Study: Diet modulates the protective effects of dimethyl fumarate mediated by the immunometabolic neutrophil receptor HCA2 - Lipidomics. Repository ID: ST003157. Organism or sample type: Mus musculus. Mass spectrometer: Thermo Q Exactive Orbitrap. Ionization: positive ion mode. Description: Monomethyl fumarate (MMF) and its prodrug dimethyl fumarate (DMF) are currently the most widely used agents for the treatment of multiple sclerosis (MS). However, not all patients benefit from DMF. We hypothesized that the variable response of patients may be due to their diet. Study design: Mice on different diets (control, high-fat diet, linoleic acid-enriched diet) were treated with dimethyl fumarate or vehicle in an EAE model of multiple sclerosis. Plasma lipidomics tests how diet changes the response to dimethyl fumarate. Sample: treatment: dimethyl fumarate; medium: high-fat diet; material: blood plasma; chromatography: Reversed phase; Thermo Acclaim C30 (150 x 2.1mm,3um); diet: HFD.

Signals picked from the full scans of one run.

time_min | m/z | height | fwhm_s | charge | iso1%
4.78 | 541.387 | 3.5e5 | 11 | - | -
4.78 | 519.404 | 3.4e5 | 11 | - | -
4.78 | 758.571 | 3.0e5 | 14 | 1 | 41
4.78 | 782.570 | 2.8e5 | 14 | 1 | 50
4.78 | 619.432 | 2.7e5 | 9 | - | -
4.78 | 786.602 | 2.2e5 | 14 | 1 | 43
4.78 | 810.601 | 2.2e5 | 14 | - | -
4.78 | 966.634 | 2.2e5 | 16 | 1 | 71
4.78 | 483.249 | 2.1e5 | 11 | - | -
4.78 | 519.343 | 2.0e5 | 11 | - | -
4.82 | 600.400 | 7.2e6 | 9 | 1 | 33
4.82 | 578.418 | 7.0e6 | 10 | 1 | 35
4.82 | 515.311 | 5.1e6 | 9 | 1 | 27
4.82 | 590.358 | 1.3e6 | 9 | 1 | 33
4.82 | 642.372 | 1.1e6 | 9 | 1 | 31
4.82 | 641.463 | 9.9e5 | 9 | 1 | 35
4.82 | 541.327 | 7.8e5 | 9 | - | -
4.82 | 534.392 | 5.7e5 | 10 | 1 | 38
4.82 | 619.482 | 5.3e5 | 13 | 1 | 34
4.82 | 838.561 | 3.2e5 | 14 | - | -
4.82 | 836.540 | 3.0e5 | 10 | - | -
4.82 | 710.360 | 2.2e5 | 8 | - | -
4.82 | 780.553 | 2.0e5 | 11 | 1 | 39
4.82 | 524.407 | 1.9e5 | 12 | - | -
4.85 | 788.546 | 7.0e5 | 21 | 1 | 50
4.85 | 702.215 | 6.9e5 | 8 | 1 | 59
4.85 | 810.527 | 4.6e5 | 10 | 1 | 43
4.85 | 703.542 | 3.2e5 | 5 | - | -
4.85 | 725.521 | 2.3e5 | 17 | - | -
4.85 | 683.508 | 2.3e5 | 9 | - | -
4.88 | 413.267 | 3.9e5 | 12 | - | -
4.88 | 379.282 | 2.6e5 | 7 | - | -
4.91 | 645.498 | 2.4e5 | 13 | 1 | 43
4.96 | 393.298 | 1.9e6 | 10 | 1 | 23
4.96 | 412.322 | 2.3e5 | 8 | - | -
4.98 | 401.342 | 4.0e5 | 8 | 1 | 25
5.01 | 604.435 | 2.3e6 | 11 | 1 | 38
5.01 | 1006.664 | 9.8e5 | 10 | 1 | 63
5.01 | 1011.617 | 8.2e5 | 10 | 1 | 50
5.01 | 1027.594 | 2.5e5 | 10 | - | -
5.01 | 1034.660 | 2.1e5 | 23 | - | -
5.01 | 792.105 | 1.9e5 | 25 | - | -
5.04 | 999.579 | 2.0e6 | 8 | 1 | 62
5.04 | 368.425 | 2.0e6 | 10 | 1 | 30
5.04 | 473.318 | 1.6e6 | 10 | 1 | 32
5.04 | 511.284 | 1.4e6 | 10 | 1 | 29
5.04 | 369.352 | 1.1e6 | 8 | 1 | 30
5.04 | 552.311 | 1.0e6 | 8 | 1 | 31
5.04 | 579.271 | 8.6e5 | 12 | 1 | 30
5.04 | 647.259 | 7.2e5 | 12 | 1 | 34
5.04 | 1067.566 | 6.5e5 | 8 | 1 | 66
5.04 | 495.300 | 4.8e5 | 10 | - | -
5.04 | 617.476 | 4.8e5 | 12 | - | -
5.04 | 1135.554 | 3.5e5 | 8 | - | -
5.04 | 784.216 | 3.2e5 | 8 | 1 | 67
5.04 | 518.376 | 3.0e5 | 8 | - | -
5.04 | 878.270 | 2.9e5 | 10 | 1 | 48
5.04 | 631.165 | 2.8e5 | 13 | 1 | 66
5.04 | 1084.555 | 2.7e5 | 8 | - | -
5.04 | 798.567 | 2.6e5 | 15 | - | -
5.04 | 814.561 | 2.5e5 | 30 | - | -
5.04 | 715.246 | 2.5e5 | 10 | 1 | 34
5.04 | 443.103 | 2.5e5 | 19 | - | -
5.04 | 818.521 | 2.4e5 | 15 | - | -
5.04 | 994.627 | 2.3e5 | 8 | 1 | 61
5.04 | 511.377 | 2.2e5 | 11 | - | -
5.04 | 856.288 | 2.1e5 | 10 | - | -
5.04 | 1023.656 | 2.1e5 | 47 | - | -
5.04 | 818.320 | 2.0e5 | 16 | - | -
5.04 | 800.709 | 1.9e5 | 16 | - | -
5.04 | 818.721 | 1.9e5 | 16 | - | -
5.04 | 791.904 | 1.9e5 | 16 | - | -
5.04 | 827.326 | 1.9e5 | 22 | - | -
5.07 | 596.262 | 2.6e5 | 8 | - | -
5.07 | 559.473 | 1.9e5 | 25 | - | -
5.22 | 1013.403 | 3.6e5 | 27 | - | -
5.22 | 979.629 | 2.8e5 | 38 | - | -
5.22 | 968.624 | 2.7e5 | 36 | - | -
5.22 | 1034.915 | 2.5e5 | 28 | 2 | 99
5.22 | 897.569 | 2.4e5 | 27 | - | -
5.22 | 902.585 | 2.3e5 | 51 | - | -
5.22 | 948.721 | 2.1e5 | 7 | - | -
5.22 | 886.311 | 2.0e5 | 10 | 2 | 100
5.22 | 765.488 | 1.9e5 | 22 | - | -
5.24 | 934.642 | 5.9e6 | 9 | 1 | 63
5.24 | 955.571 | 4.8e6 | 10 | 1 | 60
5.24 | 939.597 | 4.4e6 | 10 | 1 | 64
5.24 | 969.377 | 3.9e5 | 41 | - | -
5.24 | 991.390 | 3.9e5 | 36 | - | -
5.24 | 990.637 | 2.8e5 | 27 | 2 | 169
5.24 | 426.337 | 2.7e5 | 7 | - | -
5.24 | 1012.651 | 2.6e5 | 28 | 2 | 136
5.24 | 871.553 | 2.3e5 | 16 | - | -
5.24 | 910.598 | 2.1e5 | 44 | - | -
5.24 | 1138.729 | 2.1e5 | 14 | - | -
5.24 | 908.323 | 2.0e5 | 10 | 2 | 65
5.24 | 930.341 | 1.9e5 | 28 | 2 | 65
5.24 | 875.306 | 1.9e5 | 14 | 2 | 64
5.24 | 930.589 | 1.9e5 | 29 | 1 | 70
5.27 | 536.408 | 4.5e5 | 12 | 1 | 35
5.27 | 1035.165 | 3.1e5 | 25 | 2 | 105
5.27 | 904.694 | 2.5e5 | 7 | - | -
5.27 | 1046.172 | 2.3e5 | 24 | - | -
5.27 | 935.603 | 2.1e5 | 50 | - | -
5.29 | 524.372 | 1.3e6 | 44 | - | -
5.29 | 980.133 | 4.7e5 | 36 | - | -
5.29 | 979.882 | 4.7e5 | 36 | 2 | 88
5.29 | 1002.146 | 4.6e5 | 30 | - | -
5.29 | 958.371 | 4.3e5 | 39 | - | -
5.29 | 936.358 | 3.9e5 | 39 | - | -
5.29 | 947.365 | 3.8e5 | 44 | - | -
5.29 | 924.849 | 3.4e5 | 48 | - | -
5.29 | 1024.159 | 3.3e5 | 29 | 2 | 112
5.29 | 1002.396 | 3.3e5 | 36 | - | -
5.29 | 1023.908 | 2.9e5 | 25 | 2 | 87
5.29 | 924.598 | 2.8e5 | 44 | - | -
5.29 | 642.211 | 2.6e5 | 7 | - | -
5.29 | 557.457 | 2.2e5 | 42 | 1 | 41
5.32 | 592.434 | 5.9e5 | 13 | 1 | 34
5.32 | 860.668 | 2.5e5 | 7 | - | -
5.32 | 1047.430 | 2.4e5 | 26 | - | -
5.32 | 1057.935 | 2.3e5 | 25 | 2 | 80
5.32 | 853.541 | 2.2e5 | 50 | - | -
5.32 | 827.527 | 1.9e5 | 56 | - | -
5.35 | 566.419 | 1.3e6 | 13 | 1 | 33
5.35 | 564.440 | 1.2e6 | 13 | 1 | 33
5.35 | 354.337 | 5.1e5 | 9 | - | -
5.35 | 1013.908 | 4.8e5 | 34 | 2 | 75
5.35 | 588.401 | 1.9e5 | 11 | - | -
5.39 | 1002.902 | 5.2e5 | 34 | - | -
5.39 | 958.120 | 4.5e5 | 42 | - | -
5.39 | 969.126 | 4.2e5 | 42 | - | -
5.39 | 1013.656 | 3.9e5 | 30 | 1 | 73
5.39 | 1001.895 | 3.5e5 | 34 | - | -
5.39 | 1012.901 | 2.8e5 | 32 | - | -
5.39 | 494.361 | 2.5e5 | 11 | - | -
5.39 | 816.642 | 2.4e5 | 9 | - | -
5.39 | 866.069 | 2.2e5 | 53 | - | -
5.42 | 538.424 | 4.1e6 | 13 | 1 | 30
5.42 | 560.406 | 5.2e5 | 13 | 1 | 29
5.42 | 936.107 | 4.1e5 | 39 | - | -
5.42 | 1024.915 | 4.0e5 | 27 | 2 | 84
5.42 | 1047.179 | 2.6e5 | 28 | 2 | 69
5.45 | 990.888 | 3.9e5 | 30 | - | -
5.45 | 968.875 | 3.8e5 | 36 | - | -
5.45 | 925.352 | 3.3e5 | 44 | - | -
5.45 | 946.611 | 2.7e5 | 46 | - | -
5.45 | 1025.668 | 2.2e5 | 32 | - | -
5.45 | 855.063 | 2.2e5 | 57 | - | -
5.45 | 888.083 | 2.0e5 | 54 | - | -
5.48 | 1003.153 | 5.7e5 | 34 | 1 | 15
5.48 | 992.147 | 5.7e5 | 35 | - | -
5.48 | 991.895 | 5.5e5 | 36 | 2 | 82
5.48 | 980.637 | 5.3e5 | 42 | 2 | 117
5.48 | 981.391 | 5.0e5 | 33 | - | -
5.48 | 772.616 | 2.2e5 | 8 | - | -
5.50 | 1014.160 | 4.8e5 | 34 | - | -
5.50 | 700.493 | 4.5e5 | 14 | 1 | 41
5.50 | 510.453 | 4.5e5 | 11 | 1 | 32
5.50 | 1003.404 | 4.4e5 | 31 | - | -
5.50 | 914.345 | 2.6e5 | 51 | - | -
5.50 | 833.050 | 2.5e5 | 56 | - | -
5.50 | 902.836 | 2.4e5 | 50 | 2 | 109
5.53 | 957.868 | 4.2e5 | 39 | - | -
5.53 | 496.377 | 2.6e5 | 11 | - | -
5.53 | 728.590 | 2.6e5 | 9 | - | -
5.55 | 590.455 | 6.9e5 | 12 | 1 | 36
5.55 | 1003.656 | 2.9e5 | 35 | - | -
5.55 | 776.234 | 2.6e5 | 8 | 1 | 67
5.58 | 980.889 | 7.1e5 | 33 | 1 | 21
5.58 | 959.127 | 6.6e5 | 40 | 1 | 16
5.58 | 969.882 | 6.4e5 | 38 | 2 | 75
5.58 | 936.863 | 6.3e5 | 42 | 1 | 17
5.58 | 969.631 | 4.9e5 | 39 | 2 | 124
5.58 | 484.437 | 4.6e5 | 11 | 1 | 33
5.58 | 947.113 | 4.2e5 | 42 | 2 | 127
5.58 | 946.862 | 3.7e5 | 42 | - | -
5.58 | 992.649 | 3.7e5 | 34 | - | -
5.58 | 925.100 | 3.5e5 | 42 | - | -
5.58 | 935.855 | 3.5e5 | 42 | - | -
5.58 | 981.643 | 3.2e5 | 37 | - | -
5.58 | 575.468 | 2.4e5 | 57 | 1 | 41
5.58 | 992.900 | 1.9e5 | 35 | - | -
5.60 | 936.610 | 4.5e5 | 44 | - | -
5.60 | 473.324 | 4.3e5 | 8 | - | -
5.60 | 914.094 | 3.2e5 | 48 | - | -
5.60 | 684.563 | 2.2e5 | 6 | - | -
5.63 | 958.876 | 5.7e5 | 41 | 2 | 80
5.63 | 913.842 | 2.8e5 | 48 | - | -
5.65 | 947.869 | 6.5e5 | 41 | 2 | 65
5.65 | 958.624 | 5.5e5 | 42 | 1 | 58
5.65 | 925.604 | 4.3e5 | 46 | 2 | 123
5.65 | 986.981 | 3.3e5 | 26 | - | -
5.65 | 1031.008 | 2.2e5 | 24 | - | -
5.65 | 891.829 | 2.1e5 | 48 | - | -
5.65 | 915.605 | 2.0e5 | 38 | - | -
5.69 | 937.366 | 4.2e5 | 34 | - | -
5.69 | 915.102 | 4.1e5 | 37 | - | -
5.69 | 957.624 | 3.7e5 | 47 | - | -
5.69 | 903.087 | 2.9e5 | 47 | 2 | 101
